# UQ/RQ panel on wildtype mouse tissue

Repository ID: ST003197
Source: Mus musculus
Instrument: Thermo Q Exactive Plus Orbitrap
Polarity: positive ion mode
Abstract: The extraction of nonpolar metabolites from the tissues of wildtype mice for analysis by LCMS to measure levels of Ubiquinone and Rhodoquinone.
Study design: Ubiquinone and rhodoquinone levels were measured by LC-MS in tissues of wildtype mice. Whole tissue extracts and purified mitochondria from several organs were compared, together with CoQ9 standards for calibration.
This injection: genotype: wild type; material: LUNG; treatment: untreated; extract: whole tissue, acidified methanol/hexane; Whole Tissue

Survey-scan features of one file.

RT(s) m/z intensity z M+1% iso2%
476 841.687 5.0e4 - - -
476 797.528 2.1e4 - - -
477 787.439 2.3e4 - - -
477 671.468 2.0e4 - - -
478 861.636 3.1e4 - - -
478 811.577 2.7e4 - - -
478 888.742 2.0e4 - - -
479 851.567 2.2e4 - - -
479 916.696 2.1e4 - - -
480 967.641 3.5e4 - - -
480 861.611 3.4e4 - - -
480 923.613 2.7e4 - - -
480 828.621 2.1e4 - - -
480 877.595 2.1e4 - - -
481 902.681 3.4e4 - - -
481 856.650 3.2e4 - - -
481 842.693 3.9e4 - - -
481 901.682 3.5e4 - - -
481 843.681 3.3e4 - - -
481 969.722 3.1e4 - - -
481 706.491 2.7e4 - - -
481 954.744 2.6e4 - - -
481 903.622 2.5e4 - - -
481 796.645 2.3e4 - - -
481 849.580 2.1e4 - - -
481 650.436 2.1e4 - - -
481 701.397 3.3e4 - - -
481 827.607 3.1e4 - - -
481 788.599 2.7e4 - - -
481 709.505 5.3e4 - - -
481 639.337 5.1e4 - - -
481 949.668 5.1e4 - - -
481 855.646 5.1e4 - - -
481 631.540 5.1e4 - - -
481 889.662 5.0e4 - - -
481 899.719 4.7e4 - - -
481 814.649 4.7e4 - - -
481 683.381 4.5e4 - - -
481 945.731 4.3e4 1 84 -
481 927.187 4.2e4 - - -
481 928.189 4.1e4 1 78 50
481 953.756 4.1e4 - - -
481 845.624 4.0e4 - - -
481 785.579 3.9e4 - - -
481 840.681 3.5e4 - - -
481 635.415 3.4e4 - - -
481 864.620 3.4e4 - - -
481 847.634 3.1e4 1 59 -
481 753.490 3.0e4 1 28 -
481 859.675 3.0e4 - - -
481 760.579 3.0e4 - - -
481 644.372 2.9e4 - - -
481 963.728 2.8e4 - - -
481 959.713 2.8e4 - - -
481 916.694 2.8e4 - - -
481 600.612 2.8e4 - - -
481 890.637 2.8e4 - - -
481 833.415 2.7e4 - - -
481 810.548 2.7e4 - - -
481 757.571 2.7e4 - - -
481 745.526 2.6e4 - - -
481 830.643 2.5e4 - - -
481 662.736 2.5e4 - - -
481 833.561 2.5e4 - - -
481 877.573 2.4e4 - - -
481 671.459 2.3e4 - - -
481 821.590 2.3e4 1 44 57
481 769.607 2.3e4 - - -
481 995.674 2.3e4 - - -
481 733.545 2.1e4 - - -
481 888.744 2.1e4 - - -
481 758.453 2.0e4 - - -
481 622.429 2.0e4 - - -
481 647.461 3.9e4 1 65 -
481 743.434 3.4e4 1 55 -
481 829.624 3.0e4 - - -
481 766.522 2.8e4 1 54 -
481 645.453 2.7e4 - - -
481 930.684 2.0e4 - - -
481 705.504 2.7e4 - - -
482 645.448 2.0e4 - - -
482 673.483 2.3e4 1 68 -
482 633.447 2.3e4 - - -
482 942.732 2.7e4 - - -
482 621.435 5.3e4 - - -
482 910.264 3.6e4 - - -
482 672.536 2.3e4 - - -
482 751.497 2.4e4 - - -
483 899.734 4.9e4 - - -
483 924.779 4.7e4 - - -
483 839.642 4.1e4 - - -
483 923.633 3.6e4 - - -
483 813.617 3.6e4 - - -
483 953.756 3.5e4 - - -
483 793.548 3.4e4 - - -
483 803.609 3.0e4 - - -
483 950.654 2.8e4 - - -
483 846.623 2.8e4 - - -
483 733.556 2.2e4 - - -
483 838.606 2.1e4 - - -
483 872.746 3.3e4 - - -
483 688.398 2.5e4 - - -
483 902.679 2.5e4 - - -
483 706.498 2.2e4 - - -
483 647.473 4.6e4 - - -
483 837.575 4.3e4 - - -
483 952.769 4.1e4 - - -
483 929.706 4.0e4 - - -
483 743.420 3.9e4 - - -
483 901.705 3.0e4 - - -
483 675.501 3.0e4 - - -
483 947.723 3.0e4 - - -
483 900.672 2.8e4 - - -
483 968.643 2.7e4 - - -
483 970.733 2.6e4 - - -
483 853.597 2.3e4 - - -
483 672.519 2.1e4 - - -
483 606.415 2.1e4 - - -
483 829.618 2.1e4 - - -
483 644.381 2.4e4 - - -
483 916.684 2.1e4 - - -
483 614.480 2.1e4 - - -
484 825.592 2.6e4 - - -
484 649.437 4.2e4 - - -
484 949.657 3.8e4 - - -
484 902.690 3.4e4 - - -
484 901.685 2.4e4 - - -
484 862.636 2.3e4 - - -
484 916.702 2.1e4 - - -
484 924.748 3.5e4 - - -
485 743.434 3.5e4 - - -
485 673.489 2.5e4 1 61 -
485 993.678 2.4e4 - - -
485 941.717 4.3e4 - - -
485 672.536 2.1e4 - - -
485 750.511 2.1e4 - - -
486 679.479 5.3e4 - - -
486 799.573 4.8e4 - - -
486 923.620 3.3e4 - - -
486 626.585 3.3e4 - - -
486 969.740 2.8e4 - - -
486 786.597 2.8e4 - - -
486 797.544 2.7e4 - - -
486 751.489 2.6e4 - - -
486 843.681 2.4e4 - - -
486 609.355 2.2e4 - - -
486 700.411 2.1e4 - - -
486 899.741 4.3e4 - - -
486 889.653 4.3e4 1 46 -
486 949.672 4.1e4 1 58 -
486 803.609 3.4e4 - - -
486 839.652 3.1e4 - - -
486 829.627 3.0e4 - - -
486 993.668 2.9e4 - - -
486 972.741 2.5e4 - - -
486 929.181 2.4e4 - - -
486 688.387 2.4e4 - - -
486 755.559 2.3e4 - - -
486 723.489 2.2e4 - - -
486 930.684 2.2e4 - - -
486 787.460 2.0e4 1 36 -
486 813.627 3.7e4 - - -
486 731.533 3.2e4 - - -
486 605.537 4.8e4 - - -
486 952.804 3.8e4 - - -
486 942.724 3.1e4 - - -
486 929.188 2.5e4 - - -
486 971.742 2.3e4 - - -
486 890.636 2.1e4 - - -
486 815.641 2.6e4 1 48 -
487 929.712 3.5e4 - - -
487 923.634 3.4e4 - - -
487 799.580 3.1e4 - - -
487 621.432 5.2e4 - - -
487 905.647 4.7e4 - - -
487 903.619 2.5e4 - - -
487 723.472 2.5e4 - - -
487 796.648 2.4e4 - - -
487 851.574 2.2e4 - - -
487 821.587 2.1e4 - - -
487 681.493 3.9e4 - - -
487 757.593 2.0e4 - - -
488 731.543 3.5e4 - - -
488 963.722 2.1e4 - - -
488 672.519 2.0e4 - - -
488 785.578 3.5e4 1 65 -
488 901.710 3.2e4 - - -
488 888.768 2.5e4 - - -
488 961.713 2.4e4 - - -
488 877.579 2.3e4 - - -
488 666.451 2.2e4 - - -
488 751.495 2.2e4 - - -
488 704.512 2.2e4 - - -
488 749.529 2.1e4 - - -
488 688.388 2.0e4 - - -
488 658.510 2.1e4 - - -
488 600.472 2.3e4 - - -
488 783.570 2.0e4 - - -
488 810.545 2.0e4 - - -
489 930.690 2.2e4 - - -
489 797.545 2.2e4 - - -
489 743.435 3.8e4 - - -
489 916.700 3.3e4 - - -
489 833.563 2.5e4 - - -
489 853.577 2.4e4 - - -
489 809.541 2.3e4 - - -
489 787.439 2.2e4 - - -
489 968.671 2.1e4 - - -
489 888.754 2.0e4 - - -
489 862.628 2.0e4 - - -
489 602.596 2.0e4 - - -
489 865.685 5.2e4 - - -
489 949.664 5.1e4 1 60 -
489 639.352 5.0e4 - - -
489 861.636 3.9e4 - - -
489 906.666 3.7e4 - - -
489 901.696 3.6e4 - - -
489 856.651 3.4e4 - - -
489 829.614 3.0e4 - - -
489 843.679 2.9e4 - - -
489 817.592 2.9e4 1 55 -
489 853.594 2.6e4 - - -
489 721.490 2.5e4 - - -
489 830.645 2.4e4 - - -
489 777.575 2.4e4 - - -
489 733.557 2.4e4 - - -
489 995.694 2.1e4 - - -
489 765.511 2.0e4 - - -
489 755.565 2.0e4 1 68 -
489 672.534 2.1e4 - - -
490 799.569 4.6e4 - - -
490 929.698 3.9e4 - - -
490 673.489 3.2e4 - - -
490 796.537 2.8e4 - - -
490 916.689 2.7e4 - - -
490 815.540 2.3e4 - - -
490 786.597 2.3e4 - - -
490 971.752 2.2e4 - - -
490 828.608 2.2e4 - - -
490 768.612 2.1e4 - - -
490 807.534 2.0e4 - - -
490 905.648 4.0e4 - - -
490 716.558 2.1e4 - - -
490 633.448 2.1e4 - - -
490 701.398 4.0e4 - - -
490 872.745 2.8e4 - - -
490 788.596 2.4e4 - - -
491 800.576 2.4e4 - - -
491 793.555 3.1e4 - - -
491 769.612 2.0e4 - - -
491 928.724 5.1e4 - - -
491 967.651 4.2e4 - - -
491 635.413 3.9e4 - - -
491 647.475 3.8e4 - - -
491 743.419 3.7e4 - - -
491 971.748 2.6e4 - - -
491 995.681 2.6e4 1 63 -
491 877.577 2.3e4 - - -
491 751.493 2.3e4 - - -
491 963.729 2.3e4 - - -
491 853.586 2.3e4 - - -
491 645.453 2.2e4 - - -
491 804.603 2.1e4 - - -
491 830.639 2.0e4 - - -
491 905.668 5.4e4 - - -
491 799.569 3.8e4 - - -
491 942.727 3.3e4 - - -
491 839.656 3.2e4 - - -
491 969.738 3.1e4 - - -
491 842.683 3.0e4 - - -
491 612.358 2.2e4 - - -
491 646.622 2.2e4 - - -
492 827.597 2.4e4 - - -
492 813.629 3.2e4 - - -
492 793.551 3.1e4 - - -
492 644.494 3.0e4 - - -
492 688.402 2.0e4 - - -
492 743.435 3.5e4 - - -
492 846.623 2.6e4 - - -
492 675.500 2.3e4 - - -
492 957.708 2.2e4 - - -
492 965.707 2.1e4 - - -
492 812.632 2.0e4 - - -
492 755.557 2.0e4 - - -
492 904.851 3.7e4 - - -
492 862.638 2.2e4 - - -
492 924.783 5.0e4 - - -
492 647.463 3.7e4 - - -
492 707.475 3.5e4 - - -
492 723.472 3.0e4 - - -
492 833.439 2.7e4 - - -
492 671.467 2.5e4 - - -
492 827.612 2.4e4 - - -
492 800.573 2.3e4 - - -
492 633.449 2.1e4 - - -
492 704.506 2.0e4 - - -
493 909.275 2.3e4 - - -
493 954.743 2.1e4 - - -
493 847.631 2.9e4 - - -
493 843.687 2.1e4 - - -
493 839.666 2.6e4 - - -
493 846.630 2.6e4 - - -
493 797.525 2.3e4 - - -
493 723.485 2.1e4 - - -
493 796.647 2.1e4 - - -
494 836.580 4.2e4 - - -
494 757.595 2.6e4 - - -
494 947.749 2.5e4 - - -
494 905.668 5.0e4 - - -
494 679.479 4.2e4 - - -
494 679.470 4.7e4 - - -
494 890.642 2.2e4 - - -
495 751.495 2.5e4 - - -
495 658.505 2.1e4 - - -
495 970.728 2.0e4 - - -
495 787.438 2.0e4 - - -
495 753.492 3.0e4 - - -
495 703.507 2.3e4 - - -
495 755.568 2.1e4 - - -
495 973.743 2.0e4 1 62 -
495 821.588 2.2e4 - - -
495 951.662 4.7e4 - - -
495 799.575 4.6e4 - - -
495 635.416 4.4e4 - - -
495 855.643 4.3e4 - - -
495 924.749 4.2e4 - - -
495 953.728 4.1e4 1 75 72
495 743.434 3.8e4 - - -
495 759.579 3.7e4 - - -
495 861.610 3.6e4 - - -
495 811.583 3.4e4 - - -
495 748.532 3.0e4 - - -
495 644.372 2.9e4 - - -
495 833.415 2.6e4 - - -
495 825.585 2.3e4 - - -
495 819.467 2.2e4 - - -
495 700.409 2.1e4 - - -
495 758.441 2.0e4 - - -
495 972.751 2.0e4 - - -
495 609.357 2.0e4 - - -
495 828.613 2.0e4 - - -
495 941.734 5.4e4 - - -
495 792.545 4.5e4 - - -
495 932.683 3.9e4 - - -
495 813.618 3.7e4 - - -
495 743.420 3.7e4 - - -
495 902.694 3.4e4 - - -
495 845.624 3.4e4 - - -
495 785.580 3.4e4 1 80 -
495 839.660 3.4e4 - - -
495 626.583 3.1e4 - - -
495 969.729 3.0e4 - - -
495 671.472 2.7e4 - - -
495 851.570 2.7e4 - - -
495 800.568 2.6e4 - - -
495 758.456 2.6e4 - - -
495 688.520 2.6e4 - - -
495 694.482 2.5e4 - - -
495 957.714 2.5e4 - - -
495 809.540 2.4e4 - - -
495 963.736 2.4e4 - - -
495 777.562 2.4e4 - - -
495 833.561 2.3e4 - - -
495 600.612 2.3e4 - - -
495 830.646 2.3e4 - - -
495 666.639 2.2e4 - - -
495 789.531 2.1e4 - - -
495 647.474 4.2e4 - - -
495 889.655 4.0e4 - - -
495 731.532 3.6e4 - - -
495 916.691 2.7e4 - - -
495 688.398 2.4e4 - - -
495 949.670 4.7e4 1 69 -
495 967.649 4.6e4 1 55 -
495 619.426 4.4e4 - - -
495 639.352 4.3e4 - - -
495 866.700 4.2e4 - - -
495 923.627 3.6e4 - - -
495 872.737 3.3e4 - - -
495 827.601 2.9e4 - - -
495 829.623 2.9e4 - - -
495 950.658 2.6e4 - - -
495 965.692 2.6e4 - - -
495 648.463 2.2e4 - - -
495 702.533 2.0e4 - - -
496 995.674 2.5e4 1 54 -
496 853.591 2.2e4 - - -
496 973.728 2.0e4 - - -
496 709.500 4.3e4 - - -
496 645.444 2.4e4 - - -
496 883.783 3.2e4 - - -
496 751.503 2.0e4 - - -
496 932.674 3.4e4 - - -
496 716.555 2.1e4 - - -
497 695.484 2.2e4 1 68 -
497 796.646 2.1e4 - - -
497 621.419 4.6e4 - - -
497 955.717 2.1e4 - - -
497 737.486 2.0e4 - - -
497 889.654 4.2e4 - - -
